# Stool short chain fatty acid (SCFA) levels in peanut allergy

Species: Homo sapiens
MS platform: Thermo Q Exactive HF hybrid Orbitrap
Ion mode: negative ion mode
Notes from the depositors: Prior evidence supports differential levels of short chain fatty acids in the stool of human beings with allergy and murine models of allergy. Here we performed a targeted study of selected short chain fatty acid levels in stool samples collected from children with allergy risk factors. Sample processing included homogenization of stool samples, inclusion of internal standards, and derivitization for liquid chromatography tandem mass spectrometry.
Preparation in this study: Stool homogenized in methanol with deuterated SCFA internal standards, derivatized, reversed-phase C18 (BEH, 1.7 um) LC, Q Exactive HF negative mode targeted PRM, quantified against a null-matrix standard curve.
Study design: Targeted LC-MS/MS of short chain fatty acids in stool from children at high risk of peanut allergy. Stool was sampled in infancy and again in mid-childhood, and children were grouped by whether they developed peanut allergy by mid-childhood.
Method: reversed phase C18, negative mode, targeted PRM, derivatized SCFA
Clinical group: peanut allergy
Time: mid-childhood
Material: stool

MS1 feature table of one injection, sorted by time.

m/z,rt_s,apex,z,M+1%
248.899,578,1.0e4,-,-
355.195,578,7.8e3,-,-
181.937,578,6.3e3,-,-
316.887,578,6.5e3,-,-
342.146,579,1.3e4,-,-
320.903,579,8.3e3,-,-
243.956,579,7.5e3,-,-
314.924,579,6.8e3,-,-
181.931,579,6.7e3,-,-
423.146,579,9.4e3,-,-
365.889,579,7.7e3,-,-
310.862,579,7.2e3,-,-
437.848,579,7.1e3,-,-
411.146,579,6.7e3,-,-
297.242,580,2.1e4,-,-
307.116,580,8.1e3,-,-
430.928,580,8.1e3,-,-
235.990,580,7.8e3,-,-
187.873,580,7.4e3,-,-
403.878,580,6.4e3,-,-
173.045,580,6.3e3,-,-
363.869,580,8.6e3,-,-
151.039,580,1.1e4,-,-
268.192,581,8.9e3,-,-
355.195,581,7.5e3,-,-
318.092,581,3.1e4,1,17
476.109,581,6.7e3,-,-
381.088,581,8.2e3,-,-
271.119,581,6.9e3,-,-
259.118,581,6.8e3,-,-
171.102,581,6.4e3,-,-
357.155,581,6.3e3,-,-
309.099,582,2.3e4,-,-
440.132,582,1.8e4,-,-
325.166,582,1.4e4,-,-
315.073,582,1.1e4,-,-
430.860,582,6.9e3,-,-
328.894,582,6.9e3,-,-
360.858,582,8.7e3,-,-
235.861,582,7.7e3,-,-
317.139,583,7.1e3,-,-
265.030,583,7.0e3,-,-
426.848,583,6.6e3,-,-
234.158,583,6.5e3,-,-
233.946,583,6.3e3,-,-
200.128,583,6.2e3,-,-
431.228,583,1.1e4,-,-
388.878,583,7.8e3,-,-
356.940,583,6.3e3,-,-
297.061,583,2.6e4,1,19
285.084,583,9.0e3,-,-
311.096,583,7.7e3,-,-
152.924,583,6.5e3,-,-
258.065,584,1.4e4,-,-
342.947,584,9.7e3,-,-
227.128,584,1.8e4,-,-
215.009,585,1.8e4,-,-
181.086,585,1.8e4,-,-
297.117,585,1.1e4,-,-
371.189,585,2.1e4,-,-
411.146,585,1.6e4,-,-
255.037,585,1.2e4,-,-
285.170,585,9.5e3,-,-
305.917,585,9.8e3,-,-
313.128,585,7.0e3,-,-
425.125,586,8.9e3,-,-
239.935,586,7.0e3,-,-
229.900,586,6.3e3,-,-
360.172,586,2.6e4,-,-
407.187,586,8.2e3,-,-
392.869,586,6.3e3,-,-
320.871,587,6.3e3,-,-
296.951,587,6.3e3,-,-
369.174,587,8.1e3,-,-
407.280,587,2.5e4,1,27
285.047,587,1.0e4,-,-
444.891,587,7.4e3,-,-
475.267,588,1.6e4,-,-
355.141,588,1.1e4,-,-
424.102,589,9.6e3,-,-
169.050,589,6.6e3,-,-
315.160,589,8.0e3,-,-
383.207,589,1.1e4,-,-
207.957,589,7.9e3,-,-
316.887,589,7.6e3,-,-
379.233,589,6.9e3,-,-
430.928,589,6.7e3,-,-
292.987,589,7.4e3,-,-
288.914,589,6.6e3,-,-
385.880,590,8.7e3,-,-
390.167,590,7.0e3,-,-
399.920,590,6.5e3,-,-
268.868,590,7.4e3,-,-
369.905,590,7.1e3,-,-
279.085,590,6.9e3,-,-
234.976,590,6.7e3,-,-
314.924,590,6.4e3,-,-
274.885,590,7.1e3,-,-
221.902,591,9.1e3,-,-
159.981,591,7.0e3,-,-
